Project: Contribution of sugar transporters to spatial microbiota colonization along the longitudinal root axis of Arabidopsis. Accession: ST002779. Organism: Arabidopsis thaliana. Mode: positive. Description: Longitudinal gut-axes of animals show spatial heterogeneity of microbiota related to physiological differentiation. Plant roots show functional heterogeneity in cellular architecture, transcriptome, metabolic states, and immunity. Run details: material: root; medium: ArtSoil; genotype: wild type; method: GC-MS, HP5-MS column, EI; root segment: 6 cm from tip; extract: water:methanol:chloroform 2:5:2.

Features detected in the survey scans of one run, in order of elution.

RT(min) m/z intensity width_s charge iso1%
16.14 414.040 3.2e3 1 - -
16.14 339.026 2.3e4 1 1 36
16.14 205.047 2.1e4 2 - -
16.14 474.988 1.9e4 1 1 45
16.14 518.924 1.9e4 2 1 47
16.14 267.992 1.7e4 2 - -
16.14 369.108 1.7e4 1 1 35
16.14 279.061 1.6e4 2 1 31
16.14 458.959 1.6e4 1 1 44
16.14 248.980 1.5e4 1 1 22
16.14 384.951 1.4e4 1 1 38
16.14 145.081 1.0e4 1 - -
16.14 344.003 9.9e3 1 - -
16.14 117.018 8.5e3 1 - -
16.14 299.053 8.3e3 1 - -
16.14 322.996 8.0e3 1 1 35
16.14 370.106 6.4e3 1 - -
16.14 487.056 5.9e3 1 1 48
16.14 516.941 5.7e3 1 1 51
16.14 561.073 5.3e3 1 - -
16.14 456.977 4.7e3 2 - -
16.14 419.016 4.2e3 1 1 29
16.14 353.074 4.0e3 2 - -
16.14 563.064 3.8e3 2 1 49
16.14 193.011 3.8e3 2 - -
16.14 344.999 3.6e3 2 1 27
16.14 383.962 3.5e3 1 - -
16.14 87.059 3.4e3 1 - -
16.14 562.074 3.2e3 1 - -
16.14 329.951 3.1e3 2 - -
16.14 404.967 3.0e3 1 - -
16.15 263.032 3.3e3 1 - -
16.24 217.085 3.0e3 3 - -
16.24 129.035 2.9e3 2 - -
16.26 221.076 9.6e3 2 1 27
16.26 281.041 4.9e3 2 1 28
16.26 594.915 3.6e3 1 1 57
16.26 742.946 3.4e3 1 1 73
16.26 728.896 4.8e3 2 1 66
16.26 460.937 3.1e3 2 1 43
16.28 78.024 4.9e3 40 - -
16.28 223.071 3.0e3 3 - -
16.29 117.033 9.3e3 2 1 12
16.29 133.025 6.0e3 2 - -
16.29 245.100 4.8e3 2 1 22
16.29 231.082 4.4e3 2 - -
16.29 143.048 4.3e3 2 - -
16.29 134.038 3.2e3 3 - -
16.29 332.147 2.9e3 2 - -
16.29 169.062 2.9e4 2 1 15
16.29 243.114 2.3e4 2 1 23
16.29 271.107 2.2e4 2 1 26
16.29 129.066 1.6e4 2 - -
16.29 129.031 1.1e4 2 - -
16.29 191.084 1.1e4 2 1 19
16.29 103.053 1.0e4 2 1 11
16.29 331.144 7.8e3 2 - -
16.29 204.092 6.6e3 3 - -
16.29 189.066 6.5e3 2 1 23
16.29 229.099 6.1e3 2 - -
16.29 216.003 5.6e3 2 - -
16.29 231.085 4.3e3 2 - -
16.29 305.129 4.1e3 2 1 30
16.29 203.084 3.1e3 2 - -
16.29 89.038 3.7e3 3 - -
16.30 157.062 7.6e3 3 - -
16.31 205.099 1.1e4 3 - -
16.32 327.296 1.1e4 2 1 31
16.36 392.160 3.8e3 2 1 37
16.36 290.114 1.3e4 2 1 25
16.36 305.130 4.7e3 2 1 32
16.36 133.055 4.5e3 1 - -
16.36 292.120 4.2e3 2 - -
16.37 217.087 9.0e3 2 1 23
16.37 316.132 8.1e3 2 1 36
16.37 301.108 3.2e3 2 - -
16.42 204.092 6.2e3 2 - -
16.42 325.129 2.2e4 5 - -
16.42 253.091 3.9e3 6 - -
16.43 355.099 9.2e3 5 1 29
16.43 221.077 1.8e4 2 1 24
16.43 237.061 6.1e3 6 - -
16.43 281.042 5.5e3 2 1 28
16.43 534.953 4.8e3 2 1 53
16.43 327.127 4.1e3 6 1 31
16.43 608.967 3.4e3 2 1 39
16.43 326.133 9.3e3 6 - -
16.43 135.051 9.1e3 5 1 12
16.43 217.095 5.8e3 9 - -
16.43 400.971 3.0e3 3 1 34
16.44 361.155 6.2e3 2 1 37
16.50 72.041 3.6e3 2 - -
16.51 319.146 6.6e3 5 - -
16.57 207.025 1.2e4 3 1 20
16.57 295.093 1.2e4 2 - -
16.57 369.109 8.6e3 2 1 38
16.57 296.093 4.1e3 2 - -
16.57 282.042 3.9e3 3 - -
16.57 281.041 1.1e4 3 - -
16.57 223.073 3.8e3 3 - -
16.59 400.972 4.1e3 2 1 37
16.59 460.938 3.1e3 2 1 39
16.59 221.076 2.9e4 3 1 22
16.59 534.950 7.4e3 1 1 46
16.59 341.005 4.2e3 2 1 35
16.59 608.964 3.7e3 2 1 55
16.65 221.077 2.0e4 2 - -
16.65 281.041 9.6e3 2 1 30
16.65 295.092 4.4e3 2 1 28
16.65 341.005 3.8e3 2 1 34
16.66 207.026 8.1e3 2 1 24
16.66 222.077 4.5e3 2 - -
16.66 355.063 3.5e3 1 - -
16.66 369.109 3.5e3 2 1 36
16.66 460.939 2.9e3 2 - -
16.70 361.155 3.4e3 2 1 37
16.71 217.094 4.2e3 1 - -
16.74 81.067 3.0e4 1 - -
16.74 67.052 2.9e4 2 - -
16.74 337.243 2.4e4 1 1 28
16.74 95.082 1.9e4 2 - -
16.74 262.219 1.2e4 1 1 25
16.74 145.028 1.2e4 1 - -
16.74 82.074 1.1e4 1 - -
16.74 93.066 1.1e4 1 - -
16.74 80.058 1.0e4 2 - -
16.74 409.117 1.0e4 1 1 41
16.74 94.074 9.0e3 1 - -
16.74 109.097 8.4e3 2 - -
16.74 121.096 8.1e3 2 - -
16.74 68.059 7.8e3 2 - -
16.74 96.088 7.7e3 1 - -
16.74 77.028 7.5e3 1 - -
16.74 135.110 7.5e3 2 - -
16.74 91.051 7.2e3 2 - -
16.74 69.067 6.8e3 3 1 12
16.74 178.165 6.8e3 1 1 17
16.74 107.081 6.6e3 1 - -
16.74 150.101 6.6e3 2 - -
16.74 131.034 5.9e3 11 - -
16.74 83.081 5.1e3 2 - -
16.74 149.124 5.1e3 2 - -
16.74 61.008 4.1e3 5 - -
16.74 131.076 4.1e3 2 - -
16.74 122.103 4.0e3 2 - -
16.74 123.111 4.0e3 1 - -
16.74 97.096 3.5e3 3 - -
16.74 381.123 3.5e3 2 1 37
16.74 105.065 3.4e3 2 - -
16.74 129.033 2.1e4 3 - -
16.74 108.088 4.7e3 2 - -
16.74 110.103 3.8e3 2 - -
16.74 220.209 3.4e3 1 - -
16.74 136.082 3.3e3 1 - -
16.74 119.080 3.1e3 2 - -
16.74 136.116 3.1e3 1 - -
16.76 96.053 3.7e3 3 - -
16.76 117.033 2.3e4 3 1 11
16.76 339.259 1.5e4 2 1 32
16.76 84.054 4.9e3 3 - -
16.76 98.069 4.5e3 3 - -
16.76 199.108 3.4e3 3 - -
16.77 78.030 4.6e3 2 - -
16.78 314.276 3.3e3 2 1 29
16.79 77.027 5.6e3 1 - -
16.79 78.033 5.3e3 1 - -
16.79 335.226 3.4e3 1 1 27
16.79 217.087 3.4e3 5 - -
16.84 394.169 5.4e3 2 - -
16.84 189.070 4.9e3 2 1 21
16.84 305.123 3.9e3 2 - -
16.84 393.162 3.9e3 2 - -
16.84 143.049 3.1e3 3 - -
16.84 217.095 1.3e4 2 1 22
16.84 364.166 7.1e3 2 - -
16.84 202.098 3.6e3 2 - -
16.84 365.169 3.3e3 2 1 35
16.84 103.053 3.3e3 3 - -
16.86 372.181 6.7e3 2 1 31
16.86 207.110 3.8e3 2 1 24
16.87 191.083 3.5e3 3 1 22
16.87 221.077 1.9e4 2 - -
16.87 668.933 9.3e3 2 1 59
16.87 207.026 6.8e3 3 - -
16.87 281.042 6.5e3 2 - -
16.87 222.078 5.8e3 1 - -
16.87 534.952 5.5e3 2 - -
16.87 594.916 5.4e3 2 - -
16.87 682.986 4.4e3 2 1 61
16.87 460.939 4.2e3 2 - -
16.87 595.915 3.8e3 2 - -
16.87 535.954 3.3e3 2 - -
16.87 771.050 3.2e3 2 1 77
16.87 757.000 5.6e3 2 1 64
16.87 400.972 3.0e3 2 - -
16.87 341.007 3.0e3 2 - -
16.89 217.091 4.1e3 3 - -
16.93 145.063 2.8e4 2 1 15
16.93 356.298 2.6e4 2 1 26
16.93 131.046 2.4e4 1 - -
16.93 359.284 2.1e4 2 1 30
16.93 201.123 1.7e4 2 1 21
16.93 132.055 1.7e4 2 - -
16.93 185.092 1.3e4 2 1 18
16.93 69.067 1.3e4 2 - -
16.93 143.047 1.2e4 2 1 12
16.93 313.245 1.1e4 2 1 26
16.93 257.183 1.0e4 2 1 24
16.93 133.061 9.2e3 1 - -
16.93 67.052 9.1e3 2 - -
16.93 81.067 9.0e3 2 - -
16.93 98.069 9.0e3 2 - -
16.93 95.082 8.9e3 2 - -
16.93 61.009 7.6e3 2 1 10
16.93 83.082 7.3e3 2 - -
16.93 297.212 7.3e3 2 1 24
16.93 171.077 6.8e3 1 1 15
16.93 187.108 5.6e3 2 - -
16.93 72.037 5.3e3 2 - -
16.93 243.167 5.2e3 2 - -
16.93 97.096 5.2e3 2 - -
16.93 297.281 5.1e3 2 1 29
16.93 159.079 5.0e3 2 - -
16.93 111.076 4.9e3 2 - -
16.93 241.153 4.7e3 2 - -
16.93 299.229 4.2e3 1 1 31
16.93 215.139 4.1e3 1 1 26
16.93 97.062 4.1e3 2 - -
16.93 93.066 4.0e3 2 - -
16.93 69.029 3.9e3 2 - -
16.93 227.138 3.4e3 2 - -
16.93 109.097 3.3e3 2 - -
16.93 99.062 3.1e3 2 - -
16.93 85.046 3.1e3 2 - -
16.93 71.083 3.0e3 2 - -
16.93 84.054 3.0e3 2 - -
16.94 271.198 4.1e3 2 1 27
16.94 85.045 3.5e3 2 - -
16.96 204.092 5.3e3 3 - -
16.97 422.101 1.3e4 2 1 37
16.97 243.111 1.2e4 2 - -
16.97 407.078 1.0e4 2 1 29
16.97 255.077 7.9e3 2 1 24
16.97 369.100 7.2e3 2 - -
16.97 239.047 5.7e3 2 1 27
16.97 243.056 5.6e3 2 - -
16.97 271.107 5.6e3 2 1 29
16.97 318.136 5.4e3 2 1 31
16.97 373.076 5.3e3 2 1 32
16.97 497.125 5.2e3 2 1 46
16.97 317.111 4.3e3 2 - -
16.97 394.106 4.2e3 2 - -
16.97 305.131 4.1e3 2 - -
16.97 129.061 4.0e3 2 - -
16.97 433.189 3.1e3 2 1 47
16.97 227.024 2.7e4 2 1 15
16.97 210.993 2.7e4 2 1 16
16.97 315.091 2.6e4 2 1 27
16.97 587.170 1.7e4 2 1 49
16.97 343.141 1.6e4 2 - -
16.97 191.084 8.3e3 2 1 23
16.97 217.094 8.3e3 3 - -
16.97 398.101 8.2e3 2 1 34
16.97 369.098 7.6e3 2 - -
16.97 344.138 7.1e3 2 - -
16.97 133.010 6.1e3 2 - -
16.97 242.106 5.2e3 2 - -
16.97 270.100 4.6e3 2 - -
16.97 345.130 4.5e3 2 - -
16.97 308.055 4.3e3 2 1 25
16.97 387.128 4.2e3 2 1 30
16.97 317.108 4.1e3 2 - -
16.97 81.031 3.9e3 2 - -
16.97 370.105 3.8e3 2 - -
16.97 244.110 3.2e3 2 - -
16.97 285.013 3.1e3 2 - -
16.97 225.040 3.1e3 2 - -
17.00 78.024 4.5e3 10 - -
17.06 78.025 4.0e3 12 - -
17.07 217.078 9.5e3 1 - -
17.07 364.164 7.4e3 2 - -
17.07 393.161 4.1e3 2 - -
17.07 103.053 1.4e4 2 1 10
17.07 394.169 9.9e3 2 1 39
17.07 172.090 9.7e3 2 - -
17.07 365.170 5.4e3 2 - -
17.07 230.095 2.9e3 3 - -
17.07 305.124 5.5e3 2 - -
17.07 221.077 4.2e3 3 1 22
17.07 191.084 4.0e3 3 1 21
17.07 89.038 3.2e3 2 - -
17.07 143.048 3.1e3 2 - -
17.09 189.069 6.6e3 3 - -
17.09 129.032 4.6e3 3 - -
17.09 331.145 1.7e4 2 1 30
17.09 204.092 8.1e3 3 - -
17.09 173.058 5.9e3 1 - -
17.09 81.031 2.3e4 2 1 6
17.09 233.094 7.2e3 2 1 22
17.09 169.062 5.0e3 2 1 20
17.17 208.026 2.8e4 2 - -
17.17 191.024 1.1e4 2 - -
17.17 145.081 1.1e4 2 - -
17.17 250.978 6.0e3 2 1 26
17.17 353.074 4.5e3 2 - -
17.17 460.940 2.9e4 2 1 38
17.17 369.108 2.9e4 2 1 40
17.17 433.070 2.8e4 1 1 22
17.17 398.993 2.7e4 2 1 41
17.17 489.038 2.7e4 2 1 45
17.17 474.988 2.6e4 2 1 45
17.17 458.958 2.3e4 2 1 43
17.17 339.027 2.2e4 2 1 35
17.17 279.061 2.0e4 2 1 30
17.17 205.047 1.9e4 2 - -
17.17 267.992 1.8e4 2 - -
17.17 651.121 1.7e4 2 1 61
17.17 327.958 1.6e4 2 - -
17.17 413.042 1.5e4 2 - -
17.17 577.105 1.5e4 2 1 60
17.17 359.051 1.5e4 2 - -
17.17 131.030 1.4e4 2 - -
17.17 133.044 1.4e4 2 - -
17.17 268.986 1.3e4 2 - -
17.17 248.981 1.2e4 2 - -
17.17 131.062 1.1e4 2 - -
17.17 328.954 1.1e4 2 - -
17.17 384.950 1.1e4 2 1 38
17.17 518.925 1.0e4 2 1 55
17.17 225.039 8.8e3 2 - -
17.17 266.016 8.7e3 2 - -
17.17 473.007 8.5e3 2 - -
17.17 532.972 7.4e3 2 1 54
17.17 563.056 7.4e3 2 1 50
17.17 414.042 7.2e3 2 - -
17.17 382.963 7.1e3 2 - -
17.17 592.937 7.0e3 2 1 59
17.17 322.996 6.9e3 2 - -
17.17 117.018 6.9e3 1 - -
17.17 299.057 5.9e3 2 1 24
17.17 150.049 5.6e3 2 - -
17.17 206.051 5.1e3 1 - -
17.17 285.029 5.0e3 1 - -
17.17 608.970 4.9e3 2 1 57
17.17 344.999 4.7e3 2 - -
17.17 474.007 4.4e3 1 - -
17.17 456.976 4.3e3 2 1 45
17.17 549.002 4.3e3 2 1 52
17.17 487.057 4.0e3 1 - -
17.17 193.012 3.9e3 2 - -
17.17 263.031 3.6e3 2 - -
17.17 360.048 3.6e3 1 - -
17.17 210.021 3.5e3 1 - -
17.17 249.981 3.4e3 2 - -
17.17 219.094 3.3e3 2 - -
17.17 383.965 3.2e3 2 - -
17.17 397.012 3.1e3 2 - -
17.17 516.943 3.0e3 2 1 47
17.17 87.059 3.0e3 2 - -
17.18 235.090 3.1e3 2 - -
17.21 78.027 4.1e3 2 - -
17.25 217.087 3.4e3 6 - -
17.26 78.025 4.2e3 3 - -
17.27 78.027 4.1e3 6 - -
17.28 78.024 3.8e3 5 - -
17.42 393.146 3.2e3 2 1 41
17.45 98.057 3.3e3 2 1 13
17.48 78.025 4.4e3 27 - -
17.49 133.055 3.6e3 2 - -
17.49 205.099 3.5e3 3 - -
17.49 217.096 7.5e3 3 - -
17.49 204.093 6.9e3 5 - -
17.50 319.147 5.8e3 3 - -
17.50 205.097 3.8e3 2 - -
17.50 290.114 1.3e4 3 1 29
17.50 133.060 3.9e3 2 - -
17.54 131.081 3.0e3 1 - -
17.57 78.028 4.1e3 2 - -
17.58 221.076 1.8e4 2 1 21
17.58 295.092 9.4e3 2 1 33
17.58 281.041 9.1e3 2 1 28
17.58 369.109 6.7e3 2 1 34
17.58 355.058 3.0e3 2 - -
17.59 217.093 5.7e3 1 - -
17.60 245.094 3.8e3 2 1 23
17.67 355.327 4.7e3 2 - -
17.70 315.092 1.4e4 2 1 26
17.71 218.100 3.0e3 4 - -
17.71 217.096 1.0e4 4 - -
17.71 357.101 3.2e3 2 - -
17.71 299.062 1.1e4 3 1 30
17.71 204.093 9.7e3 4 - -
17.72 387.130 1.1e4 2 1 37
17.77 72.042 7.2e3 3 - -
17.79 217.098 1.3e4 1 - -
17.79 315.092 1.2e4 2 1 29
17.79 160.074 5.8e3 2 - -
17.79 157.063 4.3e3 2 - -
17.79 191.086 4.3e3 2 - -
17.79 218.101 3.6e3 2 - -
